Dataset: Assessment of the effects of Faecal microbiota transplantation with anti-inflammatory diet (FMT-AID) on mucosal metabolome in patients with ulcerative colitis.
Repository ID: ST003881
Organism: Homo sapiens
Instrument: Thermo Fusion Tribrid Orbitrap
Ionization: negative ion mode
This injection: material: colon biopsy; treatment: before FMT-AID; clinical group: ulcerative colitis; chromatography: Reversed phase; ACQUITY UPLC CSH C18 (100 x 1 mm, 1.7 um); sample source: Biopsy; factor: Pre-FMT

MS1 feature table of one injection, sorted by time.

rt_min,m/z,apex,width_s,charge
1.70,202.998,1.3e4,7,-
1.70,168.018,1.3e4,7,-
1.70,189.871,1.3e4,27,-
1.70,156.030,9.0e3,20,-
1.70,80.983,8.7e3,11,-
1.70,197.817,8.2e3,21,-
1.70,536.069,8.0e3,51,-
1.70,195.820,7.9e3,16,-
1.73,198.808,1.2e5,36,1
1.73,154.898,1.0e5,23,-
1.73,203.799,4.3e4,39,-
1.73,217.083,2.5e4,16,-
1.73,164.839,2.2e4,37,-
1.73,279.030,2.1e4,12,-
1.73,197.838,2.1e4,34,-
1.73,222.830,2.1e4,30,-
1.73,170.871,1.2e4,27,-
1.73,165.844,1.2e4,28,-
1.73,386.017,1.2e4,16,-
1.73,297.734,1.0e4,16,-
1.73,633.127,8.9e3,7,-
1.73,166.835,8.7e3,11,-
1.73,128.881,7.1e3,18,-
1.76,217.866,6.2e4,32,-
1.76,133.051,5.2e4,18,-
1.76,104.954,3.3e4,36,-
1.76,163.847,3.2e4,32,-
1.76,146.867,1.7e4,16,-
1.76,222.886,1.1e4,21,-
1.76,316.707,7.8e3,11,-
1.79,164.927,1.2e5,32,-
1.79,215.869,1.0e5,34,-
1.79,196.811,9.9e4,34,1
1.79,156.896,6.9e4,20,-
1.79,125.873,4.5e4,51,-
1.79,197.803,3.6e4,27,-
1.79,162.842,2.6e4,21,-
1.79,179.842,2.1e4,11,-
1.79,135.014,1.6e4,11,-
1.79,152.884,1.5e4,18,-
1.79,158.893,1.0e4,20,-
1.79,217.013,8.4e3,14,-
1.79,382.985,8.1e3,16,-
1.82,162.839,1.2e5,41,-
1.82,94.925,1.2e5,25,-
1.82,286.925,4.7e4,12,-
1.82,288.923,4.5e4,11,-
1.82,164.836,3.8e4,41,-
1.82,136.028,3.7e4,12,-
1.82,154.919,3.2e4,27,-
1.82,281.905,3.0e4,20,-
1.82,315.885,2.9e4,14,-
1.82,250.949,2.9e4,11,-
1.82,119.947,2.6e4,34,-
1.82,181.037,2.6e4,14,-
1.82,192.990,2.5e4,11,-
1.82,92.025,2.3e4,14,-
1.82,135.902,2.0e4,39,-
1.82,96.922,1.8e4,25,-
1.82,238.025,1.8e4,18,-
1.82,144.870,1.8e4,18,-
1.82,150.887,1.4e4,21,-
1.82,158.847,1.1e4,23,-
1.82,254.981,7.8e3,7,-
1.85,279.908,8.3e4,20,-
1.85,197.814,3.5e4,32,-
1.85,195.817,3.1e4,30,-
1.85,386.086,2.8e4,66,-
1.85,197.839,2.7e4,21,-
1.85,195.841,2.2e4,14,-
1.85,187.874,1.8e4,12,-
1.85,252.946,1.7e4,12,-
1.85,290.920,1.6e4,9,-
1.85,195.818,1.5e4,25,-
1.85,237.936,1.4e4,7,-
1.85,199.836,1.3e4,25,-
1.85,188.908,1.1e4,30,-
1.85,241.794,1.1e4,23,-
1.85,270.960,9.1e3,11,-
1.85,121.944,8.0e3,21,-
1.88,264.074,4.1e4,16,-
1.88,248.979,3.9e4,20,-
1.88,161.850,3.5e4,32,-
1.88,441.682,2.8e4,23,-
1.88,128.051,2.8e4,7,-
1.88,227.894,2.7e4,34,-
1.88,174.887,2.5e4,28,-
1.88,380.988,2.5e4,30,-
1.88,439.685,2.5e4,23,-
1.88,173.539,2.4e4,20,-
1.88,224.827,2.2e4,27,-
1.88,443.679,1.8e4,21,-
1.88,317.882,1.8e4,14,-
1.88,199.811,1.6e4,9,-
1.88,156.916,1.2e4,20,-
1.88,437.688,1.0e4,20,-
1.88,181.917,1.0e4,18,-
1.88,235.918,7.5e3,9,-
1.88,310.979,7.5e3,12,-
1.91,164.012,1.1e5,11,-
1.91,225.897,7.6e4,36,-
1.91,247.965,4.5e4,12,-
1.91,166.924,3.9e4,34,-
1.91,197.803,3.2e4,16,-
1.91,128.019,2.8e4,14,-
1.91,272.000,1.8e4,106,-
1.91,211.831,1.6e4,28,-
1.91,128.032,1.4e4,18,-
1.91,288.987,1.1e4,30,-
1.94,202.072,1.0e5,20,1
1.94,226.012,8.6e4,14,-
1.94,257.078,4.1e4,12,-
1.94,197.902,3.7e4,36,-
1.94,166.009,3.6e4,12,-
1.94,247.994,3.3e4,16,-
1.94,203.844,2.8e4,32,-
1.94,247.985,2.8e4,18,-
1.94,262.929,2.0e4,16,-
1.94,129.032,1.9e4,16,-
1.94,277.770,1.7e4,25,-
1.94,249.962,1.6e4,11,-
1.94,208.985,1.5e4,25,-
1.94,279.767,1.4e4,20,-
1.94,181.837,1.4e4,27,-
1.94,267.953,1.4e4,14,-
1.94,243.953,1.2e4,7,-
1.94,187.003,9.1e3,32,-
1.94,315.952,9.0e3,7,-
1.94,264.926,9.0e3,9,-
1.94,404.999,7.5e3,14,-
1.97,160.061,1.1e5,16,1
1.97,288.120,9.2e4,16,1
1.97,292.871,8.1e4,12,-
1.97,225.846,8.0e4,11,-
1.97,220.855,6.8e4,11,-
1.97,128.051,3.6e4,11,-
1.97,279.060,3.6e4,14,-
1.97,252.900,3.5e4,12,-
1.97,272.958,3.0e4,16,-
1.97,177.845,2.9e4,34,-
1.97,215.886,2.2e4,11,-
1.97,254.897,2.2e4,12,-
1.97,219.857,1.7e4,16,-
1.97,286.882,1.5e4,9,-
1.97,173.093,1.2e4,20,-
1.97,219.863,1.2e4,27,-
1.97,310.102,1.0e4,12,-
1.97,372.974,8.3e3,12,-
2.00,220.814,1.0e5,7,-
2.00,218.817,9.3e4,9,-
2.00,185.875,5.0e4,12,-
2.00,91.013,3.6e4,16,-
2.00,265.851,3.5e4,32,-
2.00,221.843,2.9e4,18,-
2.00,222.811,2.6e4,9,-
2.00,253.827,2.5e4,12,-
2.00,258.819,2.4e4,11,-
2.00,256.822,2.3e4,12,-
2.00,231.881,2.2e4,12,-
2.00,275.880,2.1e4,20,-
2.00,213.013,2.0e4,16,-
2.00,187.872,2.0e4,11,-
2.00,348.888,1.8e4,14,-
2.00,261.813,1.8e4,12,-
2.00,229.882,1.5e4,7,-
2.00,232.915,1.4e4,32,-
2.00,233.878,1.3e4,16,-
2.00,199.899,1.3e4,30,-
2.00,184.879,1.2e4,7,-
2.00,322.941,7.2e3,12,-
2.03,277.842,5.0e4,7,-
2.03,275.845,4.8e4,7,-
2.03,383.115,4.5e4,14,-
2.03,219.846,4.2e4,23,-
2.03,278.829,2.8e4,9,-
2.03,263.853,2.8e4,11,-
2.03,301.826,2.3e4,7,-
2.03,267.848,2.3e4,30,-
2.03,228.846,2.2e4,9,-
2.03,280.826,2.1e4,9,-
2.03,299.829,2.1e4,9,-
2.03,271.057,2.0e4,39,-
2.03,244.858,1.9e4,7,-
2.03,203.019,1.8e4,18,-
2.03,229.874,1.7e4,32,-
2.03,230.843,1.7e4,7,-
2.03,311.883,1.4e4,7,-
2.03,315.834,1.4e4,11,-
2.03,350.885,1.2e4,9,-
2.03,137.036,1.0e4,32,-
2.03,163.897,1.0e4,11,-
2.03,287.942,9.4e3,37,-
2.06,257.993,4.5e4,20,-
2.06,172.962,2.3e4,16,-
2.06,279.858,2.2e4,7,-
2.06,277.861,2.1e4,7,-
2.06,408.068,1.8e4,27,-
2.06,246.935,1.4e4,7,-
2.06,264.010,1.4e4,16,-
2.06,357.924,1.2e4,27,-
2.06,150.980,1.1e4,7,-
2.06,196.985,8.2e3,18,-
2.06,219.931,7.0e3,20,-
2.08,275.018,6.5e4,110,-
2.08,111.009,5.3e4,41,-
2.08,244.046,4.1e4,25,-
2.08,91.013,3.4e4,9,-
2.08,227.961,2.2e4,21,-
2.08,267.025,1.8e4,23,-
2.08,140.994,1.5e4,9,-
2.08,221.078,1.3e4,16,-
2.08,325.981,1.2e4,14,-
2.08,308.054,1.1e4,7,-
2.08,245.947,1.1e4,34,-
2.11,242.007,9.3e4,11,-
2.11,268.044,2.4e4,11,-
2.11,174.978,2.2e4,12,-
2.11,233.947,1.3e4,30,-
2.11,155.010,1.3e4,73,-
2.11,217.016,1.1e4,14,-
2.11,274.972,1.1e4,59,-
2.11,92.008,8.1e3,27,-
2.11,165.040,7.5e3,28,-
2.14,266.028,2.0e4,21,-
2.14,117.033,1.7e4,14,-
2.14,237.995,1.7e4,11,-
2.14,117.006,1.6e4,11,-
2.14,236.978,1.5e4,11,-
2.14,214.929,1.5e4,21,-
2.14,297.038,1.2e4,7,-
2.14,175.072,1.1e4,7,-
2.14,199.942,9.9e3,14,-
2.14,207.068,9.6e3,105,-
2.14,115.017,9.3e3,28,-
2.14,82.954,7.6e3,16,-
2.14,148.962,7.2e3,11,-
2.17,145.014,4.5e4,82,-
2.17,261.942,3.2e4,16,-
2.17,206.989,3.1e4,14,-
2.17,212.981,2.5e4,30,-
2.17,375.026,2.5e4,23,-
2.17,117.022,2.2e4,14,-
2.17,216.945,2.0e4,12,-
2.17,259.007,1.9e4,35,-
2.17,117.021,1.9e4,11,-
2.17,201.997,1.8e4,11,-
2.17,257.028,1.6e4,11,-
2.17,214.996,1.3e4,11,-
2.17,213.002,1.3e4,51,-
2.17,114.990,1.2e4,27,-
2.17,268.959,1.2e4,11,-
2.17,194.906,8.5e3,12,-
2.17,613.140,7.3e3,7,-
2.20,185.007,8.3e4,12,-
2.20,99.009,6.2e4,16,-
2.20,200.972,3.9e4,14,-
2.20,161.009,3.3e4,32,-
2.20,255.012,2.9e4,12,-
2.20,236.969,1.8e4,12,-
2.20,126.905,1.7e4,78,-
2.20,151.022,1.6e4,18,-
2.20,448.086,1.4e4,50,-
2.20,252.997,1.3e4,27,-
2.20,402.011,1.2e4,110,-
2.20,234.963,1.0e4,30,-
2.20,88.012,9.8e3,261,-
2.20,115.001,9.5e3,23,-
2.20,132.030,8.8e3,9,-
2.20,345.011,7.9e3,46,-
2.20,164.895,7.0e3,25,-
2.23,231.015,3.4e4,21,-
2.23,269.053,3.0e4,11,-
2.23,249.003,2.8e4,16,-
2.23,291.035,1.9e4,12,-
2.23,305.932,1.8e4,67,-
2.23,151.046,1.6e4,20,-
2.23,290.945,1.1e4,28,-
2.23,246.977,1.1e4,9,-
2.23,280.989,1.1e4,25,-
2.23,347.053,9.7e3,21,-
2.23,443.107,8.8e3,20,-
2.26,71.014,1.1e5,35,-
2.26,188.056,1.1e5,16,1
2.26,219.014,1.0e5,14,-
2.26,214.022,9.3e4,14,-
2.26,152.023,4.9e4,12,-
2.26,250.952,3.6e4,12,-
2.26,280.984,2.8e4,11,-
2.26,247.094,2.3e4,18,-
2.26,267.037,2.1e4,14,-
2.26,270.976,1.8e4,11,-
2.26,303.060,1.6e4,9,-
2.26,287.001,1.5e4,12,-
2.26,197.032,1.5e4,78,-
2.26,236.004,1.3e4,16,-
2.26,270.985,1.2e4,9,-
2.26,302.051,1.2e4,16,-
2.26,115.006,1.1e4,30,-
2.26,468.045,9.7e3,69,-
2.26,150.018,9.2e3,7,-
2.26,209.927,7.4e3,16,-
2.29,395.096,6.6e4,12,1
2.29,244.962,4.2e4,39,-
2.29,204.034,4.2e4,23,-
2.29,280.069,3.3e4,23,-
2.29,289.019,1.9e4,16,-
2.29,250.979,1.9e4,44,-
2.29,108.020,1.7e4,16,-
2.29,151.005,1.6e4,16,-
2.32,414.044,1.9e4,21,-
2.32,277.937,1.3e4,27,-
2.32,196.985,1.1e4,12,-
2.32,98.949,8.4e3,67,-
2.32,350.120,8.0e3,35,-
2.32,175.061,7.7e3,28,-
2.32,296.999,7.2e3,12,-
2.35,372.105,1.1e5,35,1
2.35,88.988,7.7e4,115,-
2.35,91.013,3.7e4,25,-
2.35,312.949,1.6e4,37,-
2.35,234.953,1.3e4,39,-
2.38,166.999,5.8e4,85,-
2.38,199.981,1.4e4,28,-
2.38,350.122,1.0e4,34,-
2.38,243.054,9.3e3,18,-
2.38,98.964,9.0e3,105,-
2.38,183.994,7.4e3,34,-
2.38,291.865,7.0e3,9,-
2.41,248.054,1.1e5,25,1
2.41,316.042,2.2e4,25,-
2.41,196.985,1.3e4,7,-
2.41,378.012,9.6e3,9,-
2.41,148.007,7.9e3,27,-
2.41,413.105,7.8e3,23,-
2.44,180.067,7.5e4,28,-
2.44,275.010,4.4e4,39,-
2.44,448.077,2.7e4,69,-
2.44,310.025,2.2e4,21,-
2.44,383.123,1.3e4,14,-
2.44,289.057,1.3e4,25,-
2.44,300.026,9.8e3,18,-
2.44,188.888,8.3e3,80,-
2.44,260.045,8.2e3,18,-
2.44,154.996,8.2e3,44,-
2.44,234.977,8.1e3,16,-
2.47,264.137,2.7e4,12,-
2.47,157.014,1.5e4,20,-
2.47,406.104,9.9e3,32,-
2.47,370.975,7.8e3,21,-
2.47,231.020,7.1e3,18,-
2.50,88.040,4.8e4,16,-
2.50,284.026,9.2e3,34,-
2.50,319.000,8.7e3,16,-
2.53,374.121,9.5e4,12,1
2.53,130.087,3.1e4,60,-
2.53,198.038,3.0e4,16,-
2.53,299.135,1.7e4,18,-
2.53,260.009,1.3e4,7,-
2.53,349.089,1.2e4,20,-
2.56,341.039,1.2e5,20,-
2.56,319.078,9.7e4,16,1
2.56,379.037,7.4e4,16,-
2.56,594.179,3.2e4,16,-
2.56,473.074,2.7e4,14,-
2.56,243.070,2.5e4,18,-
2.56,567.098,2.4e4,11,-
2.56,243.056,2.0e4,11,-
2.56,325.044,1.8e4,20,-
2.56,243.104,1.8e4,12,-
2.56,333.058,1.6e4,16,-
2.56,140.035,1.5e4,126,-
2.56,333.032,1.2e4,14,-
2.56,112.023,1.0e4,87,-
2.56,381.055,9.7e3,7,-
2.56,327.024,9.6e3,34,-
2.56,347.027,8.2e3,30,-
2.59,333.094,1.1e5,16,1
2.59,387.985,1.0e5,16,1
2.59,357.055,8.3e4,18,1
2.59,591.110,3.7e4,14,1
2.59,331.078,3.5e4,18,-
2.59,200.056,3.4e4,16,-
2.59,110.025,3.1e4,20,-
2.59,244.060,3.1e4,14,-
2.59,290.065,2.7e4,16,-
2.59,342.988,2.5e4,16,-
2.59,289.014,2.4e4,14,-
2.59,455.972,2.2e4,21,-
2.59,373.020,2.0e4,12,-
2.59,437.967,2.0e4,16,-
2.59,269.059,1.9e4,18,-
2.59,307.055,1.9e4,16,-
2.59,289.080,1.6e4,11,-
2.59,361.998,1.3e4,16,-
2.59,540.043,1.1e4,7,-
2.59,281.043,1.0e4,11,-
2.59,419.026,9.1e3,7,-
2.59,203.050,8.8e3,9,-
2.59,72.267,8.6e3,11,-
2.59,377.956,8.5e3,9,-
